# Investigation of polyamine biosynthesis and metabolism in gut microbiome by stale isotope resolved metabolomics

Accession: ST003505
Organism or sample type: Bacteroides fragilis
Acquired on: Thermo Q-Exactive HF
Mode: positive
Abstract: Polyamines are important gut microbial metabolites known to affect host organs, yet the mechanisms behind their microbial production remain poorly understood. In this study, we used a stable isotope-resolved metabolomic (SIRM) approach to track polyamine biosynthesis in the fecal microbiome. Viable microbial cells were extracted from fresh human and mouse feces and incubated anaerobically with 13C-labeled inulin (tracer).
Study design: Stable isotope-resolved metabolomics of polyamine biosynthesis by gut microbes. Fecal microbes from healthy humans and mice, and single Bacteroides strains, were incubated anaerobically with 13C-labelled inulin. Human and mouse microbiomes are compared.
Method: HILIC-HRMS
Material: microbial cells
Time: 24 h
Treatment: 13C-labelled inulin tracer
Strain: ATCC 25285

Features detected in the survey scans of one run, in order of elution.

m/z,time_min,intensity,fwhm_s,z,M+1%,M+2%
260.136,10.56,3.2e5,16,-,-,-
303.178,10.57,3.4e5,17,-,-,-
246.156,10.58,1.0e6,17,1,11,-
222.614,10.58,2.6e5,13,-,-,-
87.045,10.59,1.0e6,8,-,-,-
242.150,10.60,2.5e5,17,-,-,-
59.061,10.61,2.4e6,11,-,-,-
193.611,10.61,2.2e6,12,2,17,-
158.154,10.61,1.8e6,26,-,-,-
399.145,10.61,1.6e6,15,1,19,4
386.215,10.61,1.2e6,13,-,-,-
172.072,10.61,9.0e5,14,-,-,-
396.395,10.61,7.0e5,56,-,-,-
262.104,10.61,6.7e5,24,-,-,-
277.151,10.61,5.6e5,14,1,15,-
523.207,10.61,5.5e5,14,-,-,-
74.097,10.61,4.3e5,93,-,-,-
231.027,10.61,2.6e5,14,-,-,-
171.113,10.63,1.3e6,341,-,-,-
173.165,10.63,4.0e5,19,-,-,-
234.077,10.63,2.6e5,28,-,-,-
522.203,10.64,2.6e6,16,-,-,-
428.177,10.64,1.1e6,16,1,18,-
185.103,10.64,3.6e5,19,-,-,-
527.159,10.65,2.2e5,14,1,27,-
180.087,10.67,1.3e6,17,-,-,-
206.114,10.67,2.4e5,13,-,-,-
408.543,10.67,2.2e5,22,-,-,-
221.077,10.68,6.0e5,17,-,-,-
476.199,10.68,3.2e5,13,1,21,-
380.203,10.69,8.0e5,14,1,17,-
248.088,10.69,4.0e5,28,-,-,-
289.162,10.69,3.4e5,18,-,-,-
249.145,10.69,3.1e5,14,-,-,-
229.622,10.69,3.0e5,13,-,-,-
162.076,10.70,1.2e6,22,-,-,-
114.092,10.70,7.9e5,45,-,-,-
59.061,10.71,2.4e6,6,-,-,-
404.214,10.71,2.7e5,35,-,-,-
234.145,10.73,1.1e6,10,1,11,-
261.156,10.73,4.3e5,12,-,-,-
142.098,10.73,3.3e5,11,-,-,-
136.062,10.73,3.2e5,32,-,-,-
357.184,10.73,2.5e5,20,-,-,-
262.151,10.78,1.2e6,10,1,8,-
262.140,10.78,8.1e5,12,-,-,-
343.161,10.78,5.1e5,11,-,-,-
293.651,10.78,2.9e5,21,-,-,-
273.635,10.79,4.7e5,13,2,27,-
408.209,10.79,4.3e5,10,-,-,-
304.162,10.80,1.7e6,13,1,13,-
336.326,10.80,6.8e5,267,1,26,-
310.310,10.80,5.9e5,261,1,27,-
250.135,10.80,3.3e5,14,-,-,-
391.284,10.80,3.0e5,207,1,25,-
329.157,10.81,2.6e6,18,1,14,-
205.082,10.81,1.7e6,13,1,10,-
114.092,10.81,8.0e5,20,-,-,-
290.146,10.81,6.6e5,10,-,-,-
207.149,10.81,4.7e5,22,1,16,-
400.194,10.81,4.6e5,29,1,17,-
324.059,10.81,3.5e5,12,-,-,-
318.130,10.81,3.2e5,29,-,-,-
301.151,10.82,4.2e5,14,1,12,-
335.074,10.82,3.2e5,12,-,-,-
199.999,10.82,2.6e5,11,-,-,-
112.051,10.86,2.6e5,15,-,-,-
296.098,10.87,1.5e6,15,-,-,-
373.925,10.88,3.2e5,3,-,-,-
258.120,10.88,2.6e5,12,-,-,-
397.146,10.88,2.6e5,13,1,20,-
364.172,10.89,3.9e5,22,-,-,-
132.012,10.91,1.5e6,15,-,-,-
498.231,10.92,3.7e5,14,3,57,-
86.061,10.93,4.7e5,15,-,-,-
233.114,10.93,2.5e5,24,-,-,-
180.013,10.95,3.5e5,15,-,-,-
374.058,10.95,3.4e5,19,-,-,-
278.064,10.95,2.9e5,17,-,-,-
312.130,10.95,2.5e5,11,-,-,-
204.135,11.00,1.3e6,18,-,-,-
275.146,11.00,5.3e5,13,-,-,-
243.027,11.00,4.3e5,30,-,-,-
259.171,11.00,3.1e5,16,2,24,-
59.061,11.03,2.2e6,3,-,-,-
209.606,11.03,2.6e5,15,-,-,-
109.029,11.05,2.3e5,14,-,-,-
276.156,11.06,1.3e6,15,1,12,-
122.064,11.06,3.0e5,9,-,-,-
242.186,11.08,1.2e6,28,1,14,-
464.728,11.08,1.1e6,25,2,48,-
361.183,11.08,4.6e5,17,-,-,-
473.236,11.08,3.7e5,13,1,23,-
418.205,11.08,2.4e5,14,-,-,-
310.489,11.09,2.5e5,17,-,-,-
219.098,11.09,2.1e5,14,-,-,-
291.479,11.10,2.7e5,9,3,33,-
122.064,11.11,3.1e5,8,-,-,-
128.071,11.11,2.8e5,19,-,-,-
59.061,11.12,2.5e6,6,-,-,-
